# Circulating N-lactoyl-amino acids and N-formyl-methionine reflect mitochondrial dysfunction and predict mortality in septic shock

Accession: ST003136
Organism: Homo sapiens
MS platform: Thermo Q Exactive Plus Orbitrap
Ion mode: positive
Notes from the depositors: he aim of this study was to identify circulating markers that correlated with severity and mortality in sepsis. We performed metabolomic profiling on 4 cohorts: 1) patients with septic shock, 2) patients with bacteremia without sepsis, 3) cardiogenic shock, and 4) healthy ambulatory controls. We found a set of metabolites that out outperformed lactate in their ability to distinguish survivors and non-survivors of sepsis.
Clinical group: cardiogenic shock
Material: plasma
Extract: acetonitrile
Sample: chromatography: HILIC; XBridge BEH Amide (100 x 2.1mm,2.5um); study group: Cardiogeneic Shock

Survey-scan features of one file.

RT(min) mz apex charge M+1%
5.22 132.066 7.2e5 - -
5.22 194.118 5.5e5 - -
5.22 80.049 5.0e5 - -
5.22 277.089 4.3e5 - -
5.22 117.068 3.8e5 - -
5.22 281.164 3.0e5 - -
5.22 285.116 2.3e5 - -
5.22 82.945 2.2e5 - -
5.22 339.038 2.2e5 - -
5.22 224.059 1.9e5 - -
5.22 74.060 1.6e5 - -
5.22 188.092 1.5e5 - -
5.22 203.102 1.5e5 - -
5.22 421.151 1.5e5 - -
5.22 409.112 1.4e5 - -
5.22 541.083 1.3e5 - -
5.22 415.132 1.1e5 - -
5.22 359.077 1.0e5 - -
5.22 469.095 9.5e4 - -
5.22 391.212 9.0e4 - -
5.22 104.053 7.5e4 - -
5.22 116.107 6.9e4 - -
5.22 404.157 6.5e4 - -
5.22 291.118 5.7e4 - -
5.22 196.096 5.0e4 - -
5.22 122.071 4.6e4 - -
5.22 329.157 4.4e4 - -
5.24 259.005 5.5e5 - -
5.24 80.948 4.8e5 - -
5.24 179.048 4.6e5 - -
5.24 164.092 2.4e5 - -
5.24 142.086 2.1e5 - -
5.24 283.140 2.0e5 - -
5.24 231.093 1.7e5 - -
5.24 225.207 5.2e4 - -
5.24 314.147 4.9e4 - -
5.26 366.116 7.7e5 - -
5.26 343.063 6.0e5 - -
5.26 291.106 5.1e5 - -
5.26 146.092 3.6e5 - -
5.26 307.026 3.2e5 - -
5.26 190.107 2.9e5 - -
5.26 202.068 2.6e5 - -
5.26 261.088 2.2e5 - -
5.26 127.032 2.1e5 - -
5.26 147.113 1.5e5 - -
5.26 313.046 1.4e5 - -
5.26 208.088 1.3e5 - -
5.26 197.053 1.2e5 - -
5.26 224.095 1.2e5 - -
5.26 289.071 1.2e5 - -
5.26 104.075 1.2e5 - -
5.26 187.108 1.0e5 - -
5.26 169.059 1.0e5 - -
5.26 210.073 9.9e4 - -
5.26 306.030 8.9e4 - -
5.26 208.118 8.9e4 - -
5.26 175.119 8.5e4 - -
5.26 101.071 8.5e4 - -
5.26 254.100 7.4e4 - -
5.26 73.076 5.6e4 - -
5.26 139.050 5.5e4 - -
5.26 261.077 5.3e4 - -
5.26 130.159 5.2e4 - -
5.26 315.087 5.1e4 - -
5.26 217.107 5.1e4 - -
5.26 267.120 4.9e4 - -
5.26 118.050 4.4e4 - -
5.26 392.287 3.2e4 - -
5.28 191.018 9.2e5 - -
5.28 245.082 8.5e5 - -
5.28 350.154 6.4e5 - -
5.28 413.141 6.4e5 - -
5.28 191.103 5.5e5 - -
5.28 205.118 5.3e5 - -
5.28 202.082 4.6e5 - -
5.28 156.077 4.4e5 - -
5.28 212.999 3.9e5 - -
5.28 240.061 3.6e5 - -
5.28 74.096 2.8e5 - -
5.28 85.040 2.1e5 - -
5.28 81.045 2.0e5 - -
5.28 198.124 1.8e5 - -
5.28 125.071 1.7e5 - -
5.28 636.343 1.6e5 - -
5.28 139.098 1.6e5 - -
5.28 110.060 1.3e5 - -
5.28 202.101 1.2e5 - -
5.28 149.100 9.6e4 - -
5.28 227.103 7.9e4 - -
5.28 208.065 7.6e4 - -
5.28 76.076 6.4e4 - -
5.28 758.568 6.3e4 - -
5.28 195.121 6.1e4 - -
5.28 136.062 5.5e4 - -
5.28 89.071 5.2e4 - -
5.28 226.155 5.1e4 - -
5.28 113.071 5.0e4 - -
5.28 136.037 4.6e4 - -
5.28 214.118 4.5e4 - -
5.28 138.066 4.3e4 - -
5.28 138.055 3.6e4 - -
5.28 82.053 3.3e4 - -
5.30 170.039 7.2e5 - -
5.30 334.139 6.3e5 - -
5.30 114.066 5.4e5 - -
5.30 233.063 4.2e5 - -
5.30 102.055 4.1e5 - -
5.30 88.076 3.8e5 - -
5.30 215.139 3.8e5 1 15
5.30 221.113 3.7e5 - -
5.30 110.071 3.0e5 - -
5.30 120.066 2.8e5 - -
5.30 359.046 2.6e5 - -
5.30 230.186 2.1e5 - -
5.30 676.339 1.9e5 - -
5.30 161.128 1.8e5 - -
5.30 249.084 1.4e5 - -
5.30 194.102 1.4e5 - -
5.30 245.161 1.2e5 - -
5.30 170.092 1.2e5 - -
5.30 169.061 1.1e5 - -
5.30 213.123 9.6e4 - -
5.30 227.139 9.0e4 - -
5.30 172.072 8.8e4 - -
5.30 257.150 8.3e4 - -
5.30 72.044 8.2e4 - -
5.30 243.134 6.4e4 - -
5.30 176.128 6.1e4 - -
5.30 172.097 5.9e4 - -
5.30 192.102 5.2e4 - -
5.30 126.066 5.1e4 - -
5.30 182.091 5.1e4 - -
5.30 97.076 3.5e4 - -
5.30 155.070 3.5e4 - -
5.32 417.198 6.2e5 - -
5.32 75.055 2.3e5 - -
5.32 346.222 9.6e4 - -
5.32 117.102 6.4e4 - -
5.32 87.045 6.2e4 - -
5.32 200.997 4.2e4 - -
5.34 268.052 6.0e5 - -
5.34 293.063 3.3e5 - -
5.34 93.065 2.0e5 - -
5.34 344.207 1.4e5 - -
5.34 279.048 1.3e5 - -
5.34 224.043 1.0e5 - -
5.34 104.992 5.6e4 - -
5.36 143.082 9.2e5 - -
5.36 375.098 2.2e5 - -
5.36 159.076 1.4e5 - -
5.36 227.045 1.4e5 - -
5.36 131.082 1.1e5 - -
5.36 446.135 9.3e4 - -
5.36 402.098 9.0e4 - -
5.38 181.037 8.1e5 - -
5.38 244.947 8.1e5 - -
5.38 282.903 4.8e5 - -
5.38 198.053 3.4e5 - -
5.38 200.068 2.8e5 - -
5.38 414.743 2.2e5 - -
5.38 78.956 2.0e5 - -
5.38 378.786 1.4e5 - -
5.38 246.945 1.1e5 - -
5.38 338.832 1.0e5 - -
5.40 267.110 7.8e5 1 12
5.40 263.002 5.3e5 - -
5.40 84.911 3.4e5 - -
5.40 179.982 2.3e5 - -
5.40 317.004 1.9e5 - -
5.40 148.940 1.9e5 - -
5.40 258.981 1.7e5 - -
5.40 158.040 1.4e5 - -
5.40 218.043 1.3e5 - -
5.40 191.982 1.3e5 - -
5.40 196.961 1.2e5 - -
5.40 281.090 8.6e4 - -
5.40 304.061 7.7e4 - -
5.42 166.951 8.4e5 - -
5.42 176.869 5.4e5 - -
5.42 136.886 3.2e5 - -
5.42 169.962 2.9e5 - -
5.42 178.870 2.5e5 - -
5.42 632.759 2.0e5 - -
5.42 138.947 1.9e5 - -
5.42 279.110 1.8e5 - -
5.42 176.864 1.8e5 - -
5.42 342.924 1.6e5 - -
5.42 572.741 1.6e5 - -
5.42 365.087 1.6e5 - -
5.42 534.785 1.5e5 - -
5.42 380.880 1.3e5 - -
5.42 168.949 1.3e5 - -
5.42 620.749 1.1e5 - -
5.42 574.739 9.9e4 - -
5.44 472.785 9.7e5 - -
5.44 332.878 9.2e5 - -
5.44 112.896 7.7e5 - -
5.44 512.874 7.2e5 - -
5.44 630.782 6.9e5 1 15
